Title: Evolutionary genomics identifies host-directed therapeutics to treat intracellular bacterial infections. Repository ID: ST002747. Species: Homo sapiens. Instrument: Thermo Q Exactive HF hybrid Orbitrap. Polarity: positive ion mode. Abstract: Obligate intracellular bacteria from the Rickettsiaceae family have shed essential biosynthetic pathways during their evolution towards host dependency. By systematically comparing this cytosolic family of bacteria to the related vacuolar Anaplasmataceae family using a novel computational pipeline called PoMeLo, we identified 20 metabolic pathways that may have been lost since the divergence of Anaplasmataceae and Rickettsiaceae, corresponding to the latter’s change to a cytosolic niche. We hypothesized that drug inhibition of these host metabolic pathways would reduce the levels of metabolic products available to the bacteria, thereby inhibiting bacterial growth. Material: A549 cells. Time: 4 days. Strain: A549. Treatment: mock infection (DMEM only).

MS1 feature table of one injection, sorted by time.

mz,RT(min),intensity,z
786.343,5.74,2.8e6,-
1517.169,5.74,1.6e6,-
808.583,5.74,3.1e6,-
882.607,5.74,2.3e6,-
786.963,5.74,1.9e6,-
393.293,5.74,1.8e6,-
824.615,5.75,9.8e6,-
787.536,5.75,8.4e6,-
786.218,5.75,5.5e6,1
1525.142,5.75,3.8e6,-
787.494,5.75,3.5e6,-
606.554,5.75,2.9e6,-
873.705,5.75,2.5e6,-
1508.169,5.75,1.9e6,-
264.269,5.75,1.7e6,-
887.722,5.76,3.8e6,-
786.177,5.76,3.2e6,-
1509.167,5.76,3.0e6,-
759.573,5.76,1.8e6,-
1534.183,5.77,8.3e6,-
1583.217,5.77,7.3e6,1
301.799,5.77,6.5e6,-
778.567,5.77,4.4e6,-
1524.139,5.77,3.6e6,-
814.558,5.77,2.1e6,-
874.706,5.77,1.4e6,-
782.606,5.78,9.2e6,1
733.625,5.78,7.2e6,1
1510.115,5.78,7.1e6,-
760.520,5.78,4.0e6,-
757.626,5.78,1.8e6,-
702.541,5.78,5.4e6,1
1562.153,5.78,4.5e6,1
864.640,5.78,2.7e6,-
1558.106,5.78,1.5e6,-
1535.185,5.79,8.7e6,-
808.622,5.79,5.4e6,-
891.597,5.79,4.7e6,1
802.574,5.79,3.4e6,1
1518.092,5.79,3.2e6,1
784.584,5.79,2.6e6,-
840.575,5.79,2.4e6,-
1540.090,5.79,2.3e6,1
674.512,5.79,1.8e6,-
809.588,5.79,1.3e6,-
631.566,5.80,5.6e6,1
1476.080,5.80,2.2e6,1
756.590,5.80,5.9e6,1
1580.198,5.81,7.6e6,1
888.648,5.81,5.3e6,1
1468.073,5.81,5.3e6,1
735.572,5.81,4.3e6,-
725.532,5.81,1.6e6,-
1560.200,5.82,8.3e6,1
1478.116,5.82,7.9e6,1
1513.139,5.82,6.9e6,1
1587.213,5.82,2.5e6,-
1489.136,5.82,2.5e6,-
844.655,5.82,2.1e6,-
733.557,5.82,2.0e6,-
1568.199,5.82,1.7e6,-
1508.084,5.82,6.6e6,1
809.656,5.82,6.4e6,1
728.604,5.82,2.1e6,-
757.558,5.82,1.9e6,-
1444.073,5.83,6.0e6,1
787.994,5.83,1.4e6,-
688.528,5.84,7.8e6,1
582.510,5.84,4.0e6,1
786.195,5.84,3.0e6,-
482.493,5.84,2.5e6,-
1570.212,5.84,2.1e6,-
812.706,5.84,2.8e6,-
1586.209,5.84,2.5e6,-
1471.091,5.84,2.3e6,-
1456.076,5.84,2.1e6,1
850.631,5.84,2.1e6,-
1534.099,5.84,1.9e6,1
805.579,5.84,1.2e6,-
1492.146,5.85,5.0e6,1
825.619,5.85,4.4e6,-
745.622,5.85,1.8e6,-
819.653,5.85,1.7e6,-
718.912,5.85,1.5e6,-
805.643,5.85,1.4e6,-
718.187,5.85,1.0e6,-
1462.083,5.86,8.4e6,1
717.468,5.86,1.3e6,-
564.535,5.86,1.3e6,-
301.796,5.86,5.5e6,-
1494.086,5.87,4.1e6,1
1559.104,5.87,3.8e6,-
718.223,5.87,1.3e6,-
1526.146,5.87,9.4e5,-
1580.163,5.89,8.2e6,1
1542.141,5.89,4.7e6,1
1528.132,5.89,4.5e6,1
1436.147,5.89,3.6e6,1
869.674,5.89,2.9e6,1
1558.102,5.89,2.9e6,-
